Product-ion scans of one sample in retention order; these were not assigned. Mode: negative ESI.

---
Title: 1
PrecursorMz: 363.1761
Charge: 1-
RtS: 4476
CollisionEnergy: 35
moz: [329.2750, 345.0616, 319.2632, 317.0747, 285.3322, 303.3172, 173.1425, 301.0826, 259.2643, 344.4269, 165.0216, 273.2031, 120.8885, 145.0652, 196.8101, 223.0359, 275.2752, 311.2440]
RelativeIntensity: [100, 61, 55, 51, 46, 20, 18, 16, 13, 11, 10, 9, 9, 8, 7, 7, 6, 6]

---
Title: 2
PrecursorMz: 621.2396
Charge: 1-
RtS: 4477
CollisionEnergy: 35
moz: [577.4233, 603.3853, 576.7842, 543.4362, 602.4734, 493.0856, 365.0418, 363.3064, 559.4363, 513.0031, 365.6940, 338.9599, 558.6604, 575.0250]
RelativeIntensity: [100, 54, 21, 19, 5, 5, 3, 3, 3, 3, 3, 2, 2, 2]

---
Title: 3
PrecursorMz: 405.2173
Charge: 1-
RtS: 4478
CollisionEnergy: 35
moz: [359.3480, 341.3069, 361.1192, 369.3246, 317.2755, 388.4774]
RelativeIntensity: [100, 17, 10, 3, 3, 2]

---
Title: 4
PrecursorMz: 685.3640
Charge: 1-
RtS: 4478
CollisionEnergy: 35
moz: [639.3104, 279.3078, 397.1829, 423.3338, 667.3305, 663.0579, 640.9713, 670.4830, 679.0129, 671.7141, 488.1344, 571.5937, 343.4104, 415.3272, 668.1462, 616.0735, 663.7989, 601.0658]
RelativeIntensity: [100, 30, 12, 9, 8, 7, 5, 4, 4, 4, 3, 3, 3, 3, 3, 3, 3, 2]

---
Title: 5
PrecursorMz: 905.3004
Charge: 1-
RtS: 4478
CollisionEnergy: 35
moz: [887.2591, 875.3259, 353.2563, 699.2810, 515.2946]
RelativeIntensity: [100, 53, 4, 4, 3]

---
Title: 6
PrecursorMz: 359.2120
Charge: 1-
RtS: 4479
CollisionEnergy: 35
moz: [341.2516, 189.0158, 315.2587, 313.2691, 207.0502, 299.2722, 297.3295, 160.9688, 233.1669, 187.0199, 342.2229]
RelativeIntensity: [100, 44, 13, 7, 6, 5, 5, 4, 4, 3, 2]

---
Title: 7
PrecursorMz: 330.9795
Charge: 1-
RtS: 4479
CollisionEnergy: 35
moz: [313.2565, 285.0342, 179.0062, 181.0155, 234.8508, 205.0952, 287.1096, 269.3272, 315.3615]
RelativeIntensity: [100, 11, 9, 9, 6, 5, 5, 4, 3]

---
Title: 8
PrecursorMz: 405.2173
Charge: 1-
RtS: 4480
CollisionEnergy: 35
moz: [359.2184, 341.2933, 387.1844, 361.2974, 360.1878]
RelativeIntensity: [100, 18, 9, 7, 3]

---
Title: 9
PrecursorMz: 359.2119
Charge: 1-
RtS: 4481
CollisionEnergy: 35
moz: [341.1957, 189.0742, 315.3231, 313.3312, 206.9746, 297.3293, 287.3400, 299.2524, 161.0613, 323.3494, 187.1475]
RelativeIntensity: [100, 52, 16, 8, 8, 6, 4, 4, 4, 3, 2]

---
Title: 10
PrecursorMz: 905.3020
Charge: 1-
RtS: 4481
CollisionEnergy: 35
moz: [887.2751, 875.3005, 353.2054, 515.3199]
RelativeIntensity: [100, 48, 6, 4]

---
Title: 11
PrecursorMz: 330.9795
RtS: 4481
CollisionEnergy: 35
moz: [313.2740, 179.0089, 287.0929, 285.0443, 181.1043, 205.1110, 303.1379, 186.9248, 235.0602, 259.1812, 297.1663, 286.2437, 314.3912, 311.9914, 271.0188, 218.0768]
RelativeIntensity: [100, 28, 12, 11, 10, 10, 5, 5, 4, 4, 3, 3, 3, 3, 2, 2]

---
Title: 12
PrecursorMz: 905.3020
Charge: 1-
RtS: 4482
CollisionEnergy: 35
moz: [888.3028, 887.3915, 876.2978, 875.3216, 516.2297, 353.2943, 531.1863, 354.3405, 845.5569, 339.2232, 712.2817]
RelativeIntensity: [100, 51, 43, 25, 4, 4, 4, 3, 2, 2, 2]

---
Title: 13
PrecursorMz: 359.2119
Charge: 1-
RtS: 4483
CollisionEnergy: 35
moz: [341.2615, 189.0415, 315.3276, 207.1480, 299.3312, 313.3548, 233.1262, 161.1522, 186.9468, 287.2701, 342.3202, 323.3586, 188.1097]
RelativeIntensity: [100, 46, 11, 8, 8, 5, 4, 4, 3, 3, 2, 2, 2]

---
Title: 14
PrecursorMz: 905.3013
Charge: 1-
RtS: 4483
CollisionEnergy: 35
moz: [887.2267, 875.3435, 353.2123, 515.2449, 531.1524, 409.2939]
RelativeIntensity: [100, 59, 7, 5, 3, 2]

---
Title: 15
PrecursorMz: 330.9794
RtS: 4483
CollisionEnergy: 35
moz: [313.2741, 179.0941, 285.1443, 181.0010, 187.0869, 235.0167, 286.3178, 271.3024, 205.1531, 287.2276, 312.2866]
RelativeIntensity: [100, 23, 16, 11, 6, 4, 4, 4, 3, 3, 3]

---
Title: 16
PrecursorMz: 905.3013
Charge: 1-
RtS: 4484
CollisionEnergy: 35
moz: [888.3973, 876.3446, 887.3071, 875.3121, 353.3063, 354.1789, 515.3470]
RelativeIntensity: [100, 56, 43, 20, 7, 3, 3]

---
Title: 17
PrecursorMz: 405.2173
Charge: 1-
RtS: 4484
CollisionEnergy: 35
moz: [360.3341, 359.2402, 387.3623, 342.3558, 389.2262, 330.3494, 388.3715, 362.4447, 310.9901, 375.1116, 293.2302, 361.2877, 370.1867, 371.1516, 334.2435, 243.2914, 379.4379, 400.2856]
RelativeIntensity: [100, 30, 23, 20, 19, 17, 16, 11, 10, 9, 9, 6, 4, 3, 3, 3, 2, 2]

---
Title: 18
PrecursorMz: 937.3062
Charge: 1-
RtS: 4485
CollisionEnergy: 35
moz: [817.2589, 799.2170, 625.3369, 773.2886, 679.1671, 609.2535, 905.4194, 652.9318, 800.2285, 745.3516, 813.4945, 581.0379, 515.2773, 771.5027, 487.2173, 918.6193, 665.0748, 653.5633]
RelativeIntensity: [100, 59, 57, 43, 10, 6, 5, 4, 4, 4, 3, 3, 3, 3, 2, 2, 2, 2]

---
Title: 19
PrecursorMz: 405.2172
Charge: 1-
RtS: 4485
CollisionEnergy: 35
moz: [360.3539, 362.2321, 359.2715, 387.4135, 268.2988, 389.4665, 361.3755, 319.2190, 311.0146, 286.2682, 384.9059, 379.4093, 362.9874, 330.2301, 378.3457, 386.7278, 341.4134, 376.2863]
RelativeIntensity: [100, 27, 21, 11, 8, 6, 5, 5, 4, 4, 4, 4, 4, 4, 3, 3, 3, 3]

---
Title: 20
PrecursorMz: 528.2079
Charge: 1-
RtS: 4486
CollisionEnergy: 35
moz: [175.0407, 492.0588, 482.3050, 465.5614, 494.7390, 509.6718, 274.8041, 329.1154, 289.2114, 493.2541, 513.5329, 481.2266, 371.3890, 488.1772, 245.9214, 490.2405, 510.2746, 454.2590]
RelativeIntensity: [100, 28, 27, 23, 18, 17, 12, 12, 12, 12, 11, 10, 9, 9, 8, 8, 7, 7]

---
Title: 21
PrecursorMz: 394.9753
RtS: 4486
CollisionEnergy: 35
moz: [331.0564]
RelativeIntensity: [100]

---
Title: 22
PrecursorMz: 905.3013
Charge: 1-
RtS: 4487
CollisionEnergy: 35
moz: [888.3697, 876.4056, 887.2653, 875.3339, 353.1576, 516.3080, 729.3448]
RelativeIntensity: [100, 39, 31, 17, 4, 2, 2]

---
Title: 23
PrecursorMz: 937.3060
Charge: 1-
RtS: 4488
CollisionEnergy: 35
moz: [817.2045, 799.3256, 773.3354, 625.3605, 679.3135, 609.3787, 653.1518, 487.3436, 461.3274, 798.3131, 919.1868, 471.1600, 639.2194, 635.3041, 774.5884, 755.3381, 800.4565, 661.2326]
RelativeIntensity: [100, 81, 52, 51, 14, 7, 5, 5, 4, 4, 4, 4, 4, 3, 3, 3, 3, 3]

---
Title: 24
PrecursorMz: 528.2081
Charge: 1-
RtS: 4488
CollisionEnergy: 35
moz: [175.0511, 510.4015, 482.0342, 432.9019, 473.0115, 497.7502, 500.1515, 355.3386, 466.2456, 238.1125, 464.1180, 411.7095, 371.4008, 424.3656, 472.0552, 520.0539, 312.1758, 235.9685]
RelativeIntensity: [100, 32, 27, 26, 25, 24, 23, 20, 17, 15, 15, 14, 13, 13, 9, 8, 7, 7]

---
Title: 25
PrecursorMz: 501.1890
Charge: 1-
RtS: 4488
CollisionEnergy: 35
moz: [174.9391, 289.2054, 329.1743, 433.0754, 299.1878, 373.0612, 317.1925, 415.1566, 283.3241, 234.9388, 457.3685]
RelativeIntensity: [100, 26, 12, 6, 5, 4, 4, 3, 3, 2, 2]

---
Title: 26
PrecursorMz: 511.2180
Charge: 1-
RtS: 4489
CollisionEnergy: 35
moz: [465.5333, 429.1965, 493.4458, 497.1322, 475.3246, 479.0082, 448.3354, 423.4249, 422.3179, 476.1636, 267.9535, 473.3541, 496.2054, 287.1448, 411.4590, 207.9305, 323.2853, 432.7719]
RelativeIntensity: [100, 88, 85, 82, 69, 66, 57, 38, 37, 36, 34, 31, 28, 27, 26, 25, 25, 24]

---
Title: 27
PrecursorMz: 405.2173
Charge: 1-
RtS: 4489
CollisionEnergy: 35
moz: [360.2961, 362.2363, 310.7827, 388.3695, 387.4575, 343.9343, 389.2009, 359.4335, 287.2920, 292.9345, 319.2126, 346.2225, 377.2451, 337.1479, 253.9675, 367.9754, 341.7068, 330.2248]
RelativeIntensity: [100, 24, 20, 14, 10, 9, 8, 7, 5, 5, 4, 4, 4, 4, 4, 3, 3, 3]

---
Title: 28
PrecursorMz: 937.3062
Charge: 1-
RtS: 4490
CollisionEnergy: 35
moz: [817.2542, 799.2587, 625.2630, 773.3860, 679.3503, 609.3436, 461.2411, 487.2654, 635.5097, 755.1852, 653.0097, 905.7188, 767.4703, 875.2890, 591.1304, 893.5226, 639.2004, 515.2739]
RelativeIntensity: [100, 80, 63, 46, 16, 8, 6, 5, 4, 4, 4, 3, 3, 3, 3, 2, 2, 2]

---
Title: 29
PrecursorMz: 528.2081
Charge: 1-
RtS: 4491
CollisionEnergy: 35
moz: [175.0361, 513.3957, 496.3316, 299.1729, 509.4275, 482.1040, 511.3869, 274.7673, 365.1490, 433.0406, 512.5881, 373.3510, 466.3334, 510.2706, 500.5725, 416.4632, 229.0627, 405.1743]
RelativeIntensity: [100, 34, 24, 20, 18, 16, 15, 11, 10, 10, 8, 8, 7, 6, 6, 5, 4, 4]

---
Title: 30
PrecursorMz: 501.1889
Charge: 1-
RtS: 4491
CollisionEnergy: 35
moz: [174.9604, 289.2061, 329.2826, 299.1811, 317.3019, 373.1403, 407.1435, 367.2396, 271.2734, 283.2564]
RelativeIntensity: [100, 22, 14, 5, 4, 3, 3, 3, 2, 2]

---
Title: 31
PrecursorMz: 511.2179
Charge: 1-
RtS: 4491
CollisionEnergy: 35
moz: [464.9750, 493.0208, 473.3329, 467.1084, 271.2725, 476.4805, 496.0972, 375.3367, 459.4826, 443.3700, 440.2379, 429.4923, 221.8830, 451.2963, 448.1051, 486.4993, 359.3209, 204.9583]
RelativeIntensity: [100, 66, 45, 35, 31, 27, 26, 16, 16, 14, 12, 12, 12, 12, 10, 8, 8, 7]

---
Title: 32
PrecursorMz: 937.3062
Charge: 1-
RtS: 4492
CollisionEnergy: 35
moz: [799.2960, 817.2261, 818.3340, 625.3076, 773.3049, 800.3539, 626.2341, 774.3187, 679.2792, 635.4453, 680.1677, 461.2992, 654.3424, 745.3063, 459.2201, 487.2185, 653.1377, 905.3688]
RelativeIntensity: [100, 92, 61, 42, 33, 28, 17, 16, 12, 6, 6, 5, 5, 4, 4, 4, 3, 3]

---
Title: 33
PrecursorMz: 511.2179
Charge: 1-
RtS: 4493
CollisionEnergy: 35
moz: [493.2933, 465.0150, 474.9214, 265.1659, 224.0633, 387.0716, 467.2455, 397.2375, 482.9305, 466.5179, 197.0680, 427.3784, 386.0032, 339.1493, 468.2078, 323.3095, 422.9022, 313.3533]
RelativeIntensity: [100, 90, 62, 56, 47, 45, 42, 39, 36, 35, 32, 32, 29, 29, 29, 27, 27, 26]

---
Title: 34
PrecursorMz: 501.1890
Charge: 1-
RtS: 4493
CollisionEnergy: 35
moz: [174.9584, 289.2390, 329.1978, 373.0223, 299.2991, 301.2686, 371.2993, 432.7238, 317.2802, 367.1696]
RelativeIntensity: [100, 19, 11, 5, 5, 3, 3, 3, 2, 2]

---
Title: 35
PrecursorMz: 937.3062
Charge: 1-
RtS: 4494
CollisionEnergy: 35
moz: [817.1786, 799.2999, 625.2698, 818.2879, 773.2255, 626.3138, 774.3337, 800.4042, 679.1724, 609.3276, 653.2194, 635.1192, 515.1642, 487.0530, 919.0395, 471.3614]
RelativeIntensity: [100, 82, 58, 39, 30, 24, 19, 18, 11, 6, 4, 4, 4, 3, 2, 2]

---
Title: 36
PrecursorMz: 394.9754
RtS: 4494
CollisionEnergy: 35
moz: [331.0181]
RelativeIntensity: [100]

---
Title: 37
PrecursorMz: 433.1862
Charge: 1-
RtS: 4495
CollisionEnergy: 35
moz: [373.0030, 389.2590, 415.3167, 371.0459, 289.2125, 159.0120, 387.2885, 315.2899, 369.3398, 221.1563, 317.3298, 359.2850, 341.2181, 313.1433, 235.2822, 261.0126, 397.0392, 285.1171]
RelativeIntensity: [100, 69, 58, 55, 54, 51, 47, 44, 43, 32, 26, 25, 23, 21, 20, 19, 19, 19]

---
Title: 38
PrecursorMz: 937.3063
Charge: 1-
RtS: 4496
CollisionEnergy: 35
moz: [817.2108, 799.3372, 625.2861, 818.3184, 773.3338, 626.3380, 774.4476, 679.3691, 800.4194, 653.0666, 487.2407, 680.2859, 609.3876, 461.3248, 515.2917, 745.6252, 639.4650, 905.4282]
RelativeIntensity: [100, 73, 58, 52, 30, 26, 14, 12, 12, 6, 6, 6, 6, 4, 4, 4, 3, 3]

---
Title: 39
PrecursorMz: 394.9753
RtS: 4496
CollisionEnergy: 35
moz: [331.0170]
RelativeIntensity: [100]

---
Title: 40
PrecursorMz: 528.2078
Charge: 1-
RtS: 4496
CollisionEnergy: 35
moz: [175.0171, 395.1959, 511.2065, 497.0013, 433.0997, 456.9692, 512.1851, 265.1220, 434.0103, 329.2210, 520.9630, 251.2008, 373.0776, 510.0800, 483.5128, 343.4048, 423.2532, 443.2935]
RelativeIntensity: [100, 46, 36, 27, 23, 20, 18, 15, 14, 13, 13, 12, 11, 11, 10, 10, 10, 9]

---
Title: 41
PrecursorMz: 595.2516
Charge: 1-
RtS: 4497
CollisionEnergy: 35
moz: [175.0227, 563.0749, 531.2571, 577.5435, 549.4284, 557.0190, 351.0413, 353.1057, 232.7644, 485.2955, 548.1649, 417.2362, 565.5463, 281.3010, 551.6406, 535.2076, 357.3025, 305.1907]
RelativeIntensity: [100, 80, 51, 41, 31, 20, 19, 19, 18, 18, 18, 17, 16, 14, 14, 13, 13, 12]

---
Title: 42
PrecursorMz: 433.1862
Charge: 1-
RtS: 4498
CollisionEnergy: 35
moz: [389.3734, 315.2104, 371.3498, 235.1491, 415.2867, 216.9683, 405.1495, 373.2326, 418.2749, 353.4267, 158.9685, 219.0916, 329.1849, 317.3177, 289.2844, 387.1673, 157.0002, 261.2661]
RelativeIntensity: [100, 96, 90, 70, 66, 61, 61, 53, 53, 49, 47, 47, 41, 37, 36, 33, 32, 32]

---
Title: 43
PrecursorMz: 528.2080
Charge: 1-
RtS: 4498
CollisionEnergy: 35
moz: [174.9707, 485.3863, 511.2083, 205.9798, 288.1938, 493.2071, 409.3192, 267.1443, 176.1289, 468.9495, 204.7793, 394.9936, 520.9952, 434.0368, 330.2969, 373.0294, 491.4621, 256.2842]
RelativeIntensity: [100, 47, 27, 25, 23, 22, 20, 20, 18, 17, 13, 12, 11, 10, 10, 10, 10, 9]

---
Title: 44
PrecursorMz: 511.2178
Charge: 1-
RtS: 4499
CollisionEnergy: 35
moz: [331.8273, 484.2558, 422.2148, 476.0176, 468.0674, 355.0346, 380.2628, 389.2437, 476.7062, 297.0710, 494.6020, 242.8112, 496.9284, 469.0491, 466.2231, 480.1016]
RelativeIntensity: [100, 82, 81, 70, 60, 56, 49, 41, 37, 26, 17, 16, 15, 11, 11, 6]

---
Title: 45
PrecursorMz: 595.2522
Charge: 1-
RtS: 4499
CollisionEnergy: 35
moz: [531.0019, 563.2379, 175.0337, 219.0853, 425.4332, 552.2933, 267.0837, 373.2983, 489.1597, 235.1360, 551.1671, 541.4099, 289.2640, 331.3098, 577.8192, 327.3830, 523.2575, 185.1385]
RelativeIntensity: [100, 93, 82, 31, 25, 24, 21, 19, 16, 16, 16, 15, 15, 14, 14, 14, 11, 10]

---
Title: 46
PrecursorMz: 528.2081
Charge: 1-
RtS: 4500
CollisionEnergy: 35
moz: [175.0405, 395.2745, 493.2108, 441.3157, 433.6836, 494.4067, 510.9917, 497.4188, 199.1215, 252.0331, 483.3760, 447.0718, 484.3625, 432.4045, 398.2907, 519.6503, 355.7239, 481.4111]
RelativeIntensity: [100, 39, 38, 28, 24, 17, 14, 12, 12, 11, 11, 10, 9, 8, 7, 7, 7, 6]

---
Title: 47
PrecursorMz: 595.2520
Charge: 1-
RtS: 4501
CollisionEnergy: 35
moz: [563.0541, 531.0075, 373.0938, 174.8992, 557.2885, 551.8746, 367.1843, 451.4586, 576.9565, 549.6165, 432.9859, 385.2343, 519.3743, 520.4531, 525.0247, 242.9968, 567.5082, 316.9120]
RelativeIntensity: [100, 93, 59, 52, 29, 27, 25, 21, 20, 17, 17, 15, 14, 12, 11, 10, 10, 9]

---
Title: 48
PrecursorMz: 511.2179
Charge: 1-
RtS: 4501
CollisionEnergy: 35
moz: [494.3034, 476.4990, 447.9703, 382.3943, 259.0132, 378.1372, 457.4610, 466.3485, 454.4681, 430.5251, 478.3365, 468.4522, 275.3217, 392.4514, 244.9644, 315.0844, 450.3046, 493.3492]
RelativeIntensity: [100, 82, 48, 45, 34, 30, 29, 27, 23, 23, 22, 19, 19, 17, 16, 14, 12, 8]

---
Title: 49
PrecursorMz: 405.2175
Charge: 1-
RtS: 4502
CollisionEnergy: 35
moz: [359.3380, 341.2942, 361.1214, 387.3442, 373.2443, 345.2520, 285.1454, 343.1277, 377.3540, 329.3004, 251.0980]
RelativeIntensity: [100, 20, 15, 14, 11, 7, 4, 4, 3, 2, 2]

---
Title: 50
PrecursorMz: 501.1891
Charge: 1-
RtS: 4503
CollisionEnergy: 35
moz: [174.9626, 289.2685, 176.0184, 329.2490, 299.3404, 373.1652, 433.1140, 290.3170, 177.0178, 317.1650, 330.2686, 331.3156, 407.2872, 341.4052, 311.2932]
RelativeIntensity: [100, 23, 14, 14, 6, 6, 6, 5, 4, 4, 3, 3, 3, 2, 2]

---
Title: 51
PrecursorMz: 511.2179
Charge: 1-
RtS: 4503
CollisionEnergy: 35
moz: [467.5457, 466.5158, 476.1960, 434.4461, 422.3333, 468.2821, 216.1157, 474.1948, 450.5283, 443.8892, 440.3051, 494.3046, 449.6890, 308.3168, 319.9692, 381.8135]
RelativeIntensity: [100, 96, 64, 30, 30, 26, 23, 18, 13, 11, 11, 9, 8, 7, 7, 6]

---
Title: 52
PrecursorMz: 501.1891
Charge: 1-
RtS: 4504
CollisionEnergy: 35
moz: [175.0455, 289.2863, 176.0716, 290.2587, 329.1935, 330.3021, 433.0818, 373.1823, 367.1655, 300.1863, 348.2633, 318.3314, 271.2039]
RelativeIntensity: [100, 15, 13, 10, 8, 6, 4, 4, 4, 3, 2, 2, 2]

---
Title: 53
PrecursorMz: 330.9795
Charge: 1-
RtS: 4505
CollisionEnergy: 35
moz: [313.3530, 181.1596, 287.3074, 312.3039, 234.8404, 179.0515, 284.9148, 205.1759, 119.0080, 240.0706, 271.0966, 243.2575, 159.1523, 302.1451, 310.7996, 316.2431, 288.0211, 256.8683]
RelativeIntensity: [100, 17, 10, 10, 9, 7, 6, 5, 5, 4, 3, 3, 3, 3, 2, 2, 2, 2]

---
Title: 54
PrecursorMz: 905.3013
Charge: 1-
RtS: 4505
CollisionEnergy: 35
moz: [887.2630, 875.3984, 769.3939]
RelativeIntensity: [100, 39, 3]

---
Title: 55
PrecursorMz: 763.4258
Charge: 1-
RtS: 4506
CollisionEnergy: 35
moz: [569.6028, 613.4748]
RelativeIntensity: [100, 65]

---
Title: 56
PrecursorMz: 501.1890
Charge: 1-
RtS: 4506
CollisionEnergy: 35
moz: [174.9727, 289.1937, 176.0214, 329.2774, 299.1887, 290.3322, 177.1404, 459.3093, 432.7382, 311.3033, 301.3725, 457.2516, 485.7215, 330.3733, 433.7892]
RelativeIntensity: [100, 19, 13, 7, 6, 6, 4, 4, 3, 3, 3, 2, 2, 2, 2]

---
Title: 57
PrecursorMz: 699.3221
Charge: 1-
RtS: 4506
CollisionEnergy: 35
moz: [309.0113, 681.3246, 503.3421, 257.0835, 275.3291, 553.3032, 601.3488, 491.0535, 653.8358, 290.9865, 282.3119, 239.2299]
RelativeIntensity: [100, 11, 10, 6, 4, 4, 3, 3, 2, 2, 2, 2]

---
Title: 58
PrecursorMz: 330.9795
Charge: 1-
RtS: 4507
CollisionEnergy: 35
moz: [313.3798, 181.0542, 179.0985, 205.0357, 312.2367, 285.2551, 287.2457, 303.3324, 258.1657, 302.1896, 269.9869, 178.1588, 201.1256, 315.3548, 193.0313, 118.9119, 231.2392, 288.0112]
RelativeIntensity: [100, 35, 12, 11, 11, 9, 9, 8, 6, 5, 4, 4, 3, 3, 3, 3, 3, 3]

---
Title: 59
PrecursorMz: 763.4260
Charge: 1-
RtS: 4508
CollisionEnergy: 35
moz: [569.4945, 613.4708]
RelativeIntensity: [100, 82]

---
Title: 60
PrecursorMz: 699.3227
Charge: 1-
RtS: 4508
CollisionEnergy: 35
moz: [309.1818, 308.3105, 257.1598, 503.1758, 275.1902, 681.4446, 274.2071]
RelativeIntensity: [100, 13, 10, 9, 8, 5, 3]

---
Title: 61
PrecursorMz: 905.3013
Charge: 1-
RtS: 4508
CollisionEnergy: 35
moz: [887.2700, 875.3585, 858.4993, 353.2626, 711.0958]
RelativeIntensity: [100, 35, 2, 2, 2]

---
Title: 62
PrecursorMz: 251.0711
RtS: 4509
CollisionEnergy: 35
moz: [207.1388, 223.1995, 208.1185, 222.1497, 233.2147, 179.0876, 224.0946, 189.0182, 195.1948, 235.1179, 190.9485, 124.9510, 209.1420, 181.2317, 200.8658, 163.0173, 120.8733, 182.9125]
RelativeIntensity: [100, 90, 32, 28, 28, 20, 16, 12, 11, 10, 9, 9, 9, 7, 5, 5, 4, 4]

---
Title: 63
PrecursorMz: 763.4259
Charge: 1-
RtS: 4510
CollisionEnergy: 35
moz: [569.5208, 613.4545]
RelativeIntensity: [100, 74]

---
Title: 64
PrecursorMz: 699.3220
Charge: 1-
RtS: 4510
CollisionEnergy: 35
moz: [309.1739, 257.1042, 275.0706, 308.0913, 291.1636, 503.3916, 213.0019, 655.3888]
RelativeIntensity: [100, 12, 8, 6, 4, 3, 3, 3]

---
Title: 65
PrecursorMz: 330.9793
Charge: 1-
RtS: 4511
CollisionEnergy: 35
moz: [313.2780, 181.0007, 285.1784, 312.3298, 286.9042, 235.0044, 177.0441, 118.8837, 302.3366, 301.2437, 292.9704, 216.1131, 147.0358, 178.9446, 267.1534, 169.0911]
RelativeIntensity: [100, 24, 17, 13, 8, 6, 6, 5, 5, 5, 3, 3, 2, 2, 2, 2]

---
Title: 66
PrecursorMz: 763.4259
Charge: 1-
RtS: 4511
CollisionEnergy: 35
moz: [570.5839, 614.5438, 569.5535, 613.4713]
RelativeIntensity: [100, 85, 50, 41]

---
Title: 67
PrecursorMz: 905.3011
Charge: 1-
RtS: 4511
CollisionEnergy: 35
moz: [887.4252, 875.3459, 886.8072, 769.4122, 353.3007, 675.4509, 763.4011, 869.1646]
RelativeIntensity: [100, 40, 11, 4, 2, 2, 2, 2]

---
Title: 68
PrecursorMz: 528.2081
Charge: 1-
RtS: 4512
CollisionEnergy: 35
moz: [175.0085, 514.3434, 433.0779, 492.1907, 289.1976, 420.7585, 496.0307, 440.7793, 381.0227, 510.3899, 152.9735, 509.3867, 442.7127, 243.0574, 443.3900, 278.8832, 239.8929, 412.4053]
RelativeIntensity: [100, 19, 18, 17, 17, 16, 15, 11, 9, 9, 8, 7, 7, 7, 5, 5, 5, 5]

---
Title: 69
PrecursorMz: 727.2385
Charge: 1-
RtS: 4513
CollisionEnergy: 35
moz: [501.2322, 551.3564, 395.2309, 519.3721, 533.2202, 537.3818, 353.2864, 683.5510, 709.1088, 515.1918, 371.0903, 457.2211, 341.2755, 409.2891, 297.3571, 311.3014, 503.3417, 489.3488]
RelativeIntensity: [100, 92, 22, 21, 15, 15, 13, 12, 12, 11, 11, 10, 6, 6, 6, 6, 6, 6]

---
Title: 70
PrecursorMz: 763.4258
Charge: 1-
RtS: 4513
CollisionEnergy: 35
moz: [570.5497, 614.4688, 569.6216, 613.4847]
RelativeIntensity: [100, 93, 54, 37]

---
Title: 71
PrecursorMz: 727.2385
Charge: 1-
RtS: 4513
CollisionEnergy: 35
moz: [551.2664, 501.2476, 552.3517, 502.2950, 395.2116, 353.1675, 519.3942, 709.3604, 371.1562, 341.2689, 683.2603, 533.2540, 537.3051, 515.4276, 457.2909, 372.1859, 340.2763, 534.2078]
RelativeIntensity: [100, 100, 29, 25, 22, 18, 18, 15, 15, 15, 14, 12, 11, 11, 7, 7, 6, 6]

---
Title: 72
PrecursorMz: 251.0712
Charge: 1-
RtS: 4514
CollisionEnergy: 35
moz: [207.1039, 222.2050, 223.2422, 207.9960, 195.2517, 233.1804, 209.1853, 193.1202, 163.0565, 191.0835, 243.8030, 235.1699, 237.0359, 145.9861, 179.0989, 157.1290, 174.9173, 236.0551]
RelativeIntensity: [100, 66, 62, 52, 20, 19, 17, 15, 15, 14, 13, 9, 7, 6, 6, 5, 5, 5]

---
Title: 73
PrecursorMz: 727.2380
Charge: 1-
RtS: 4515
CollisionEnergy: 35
moz: [551.3348, 501.2312, 519.3224, 395.2317, 683.4590, 353.3087, 533.3455, 709.2277, 515.2843, 537.3038, 371.2103, 503.2432, 457.2244, 341.2068, 339.1353, 409.3048, 489.3379, 295.2306]
RelativeIntensity: [100, 78, 19, 16, 15, 14, 13, 11, 9, 8, 8, 7, 6, 6, 6, 6, 5, 4]

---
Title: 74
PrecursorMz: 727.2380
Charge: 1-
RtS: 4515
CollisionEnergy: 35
moz: [501.2200, 551.2623, 519.1891, 502.2829, 395.1425, 552.3669, 537.2532, 709.2645, 371.1476, 533.3190, 353.2064, 515.2911, 341.1173, 683.2113, 409.3045, 710.3286, 503.3324, 339.2559]
RelativeIntensity: [100, 81, 24, 21, 20, 17, 16, 15, 15, 14, 12, 10, 9, 9, 7, 7, 6, 6]

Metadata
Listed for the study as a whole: Petroselinum crispum, blank sample
MS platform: LTQ-FT (Thermo Fisher Scientific)
Sample: treatment: cultivation shelf grown, 15N labeled; cultivar: Paramount; organism: Petroselinum crispum
Dataset: LC-MS analysis of parsley
